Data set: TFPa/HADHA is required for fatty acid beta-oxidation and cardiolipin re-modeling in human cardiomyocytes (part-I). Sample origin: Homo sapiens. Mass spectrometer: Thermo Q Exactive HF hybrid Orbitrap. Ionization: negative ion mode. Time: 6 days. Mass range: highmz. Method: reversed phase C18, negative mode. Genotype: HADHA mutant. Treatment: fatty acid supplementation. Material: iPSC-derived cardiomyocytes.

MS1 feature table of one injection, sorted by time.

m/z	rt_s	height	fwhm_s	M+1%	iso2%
1683.9260	485	4.8e4	3	-	-
1444.7235	485	4.0e4	2	-	-
1736.2128	485	1.9e4	2	-	-
1466.4314	485	6.0e4	2	-	-
1534.9120	485	3.0e4	2	-	-
1479.9809	485	2.8e4	3	-	-
1577.9466	486	7.7e4	2	-	-
1610.9111	486	6.8e4	2	-	-
1278.1017	486	3.3e4	2	-	-
1462.9132	486	4.7e4	2	-	-
1573.9258	486	3.9e4	2	-	-
1557.9344	486	3.8e4	2	-	-
1613.9091	486	2.7e4	2	-	-
1384.9402	487	4.5e4	1	-	-
1522.8742	487	1.2e5	3	-	-
1633.9546	487	9.5e4	2	123	-
1567.9271	487	6.2e4	2	-	-
1565.8961	487	5.3e4	2	-	-
1629.9344	487	1.2e5	1	-	-
1620.9346	487	7.9e4	1	-	-
1433.9183	487	7.7e4	2	-	-
1464.2716	488	9.2e4	2	-	-
1476.4198	488	8.7e4	2	-	-
1218.1336	488	1.2e5	4	-	-
1460.9511	489	1.2e5	4	-	-
1564.8979	489	8.2e4	4	-	-
1517.7085	489	1.4e5	5	-	-
1382.9137	489	1.4e5	4	-	-
1383.8505	489	1.2e5	4	-	-
1390.8937	489	1.1e5	4	-	-
1217.1323	489	9.1e4	5	-	-
1219.1353	489	1.3e5	4	48	-
1470.4551	489	1.1e5	1	-	-
1476.9176	490	1.1e5	2	108	-
1500.9788	490	1.2e5	1	-	-
1463.2361	490	1.2e5	3	87	-
1391.8971	490	8.6e4	2	-	-
1469.4415	490	1.2e5	4	-	-
1563.8980	490	1.3e5	3	-	-
1488.9245	491	1.1e5	6	-	-
1459.9484	492	1.2e5	3	-	-
1568.9251	492	9.1e4	2	-	-
1763.2259	492	7.1e4	2	-	-
1448.3005	492	1.1e5	2	-	-
1494.9346	492	9.9e4	2	-	-
1595.9773	492	9.8e4	3	-	-
1613.9180	492	9.0e4	3	119	-
1509.9371	492	8.5e4	2	-	-
1425.9645	492	8.4e4	3	-	-
1526.0031	492	6.8e4	2	-	-
1540.9476	492	6.7e4	3	-	-
1609.9062	493	9.1e4	2	95	82
1596.9788	493	5.1e4	2	-	-
1605.8989	493	4.6e4	2	-	-
1523.8895	493	3.7e4	1	-	-
1603.8875	493	3.5e4	2	-	-
1635.9508	493	1.1e5	3	-	-
1431.9341	493	1.1e5	5	-	-
1574.9402	493	1.0e5	6	-	-
1480.4459	493	6.8e4	4	90	-
1560.1192	493	6.3e4	9	-	-
1621.9451	493	5.9e4	1	-	-
1701.9354	493	4.4e4	2	-	-
1650.9171	493	4.1e4	2	95	81
1695.9058	493	4.1e4	1	96	-
1569.8804	493	3.8e4	1	125	-
1420.9397	493	2.0e4	1	-	-
1604.9182	494	2.3e4	2	-	-
1613.8899	494	5.4e4	2	-	-
1595.9520	494	3.1e4	1	-	-
1589.9142	495	4.7e4	3	-	-
1347.9215	495	2.8e4	5	-	-
1345.9169	495	6.4e4	5	-	-
1611.8790	495	5.4e4	5	-	-
1721.9252	495	4.1e4	1	-	-
1592.9160	495	2.9e4	4	-	-
1651.1799	495	1.7e4	2	-	-
1479.9962	496	9.3e4	5	-	-
1612.8809	496	8.1e4	6	-	-
1493.4513	496	7.5e4	3	59	-
1657.9178	496	3.9e4	5	-	-
1595.8925	496	3.7e4	2	107	-
1715.9317	496	2.3e4	3	-	-
1565.1269	496	2.2e4	3	-	-
1496.4634	496	1.9e4	3	-	-
1474.2015	496	1.4e5	4	-	-
1575.9141	496	7.8e4	6	-	-
1594.9423	496	7.2e4	5	-	-
1590.9205	496	4.6e4	4	-	-
1727.9570	496	4.2e4	4	-	-
1566.9542	496	4.0e4	4	-	-
1398.2317	496	3.6e4	6	-	-
1683.9402	496	3.5e4	5	-	-
1217.1346	496	2.9e4	2	-	-
1663.9452	496	5.9e4	4	-	-
1616.9206	496	4.1e4	4	-	-
1514.9365	496	3.9e4	5	-	-
1497.1876	496	3.5e4	4	-	-
1609.9419	496	2.9e4	2	-	-
1694.9013	496	2.9e4	1	-	-
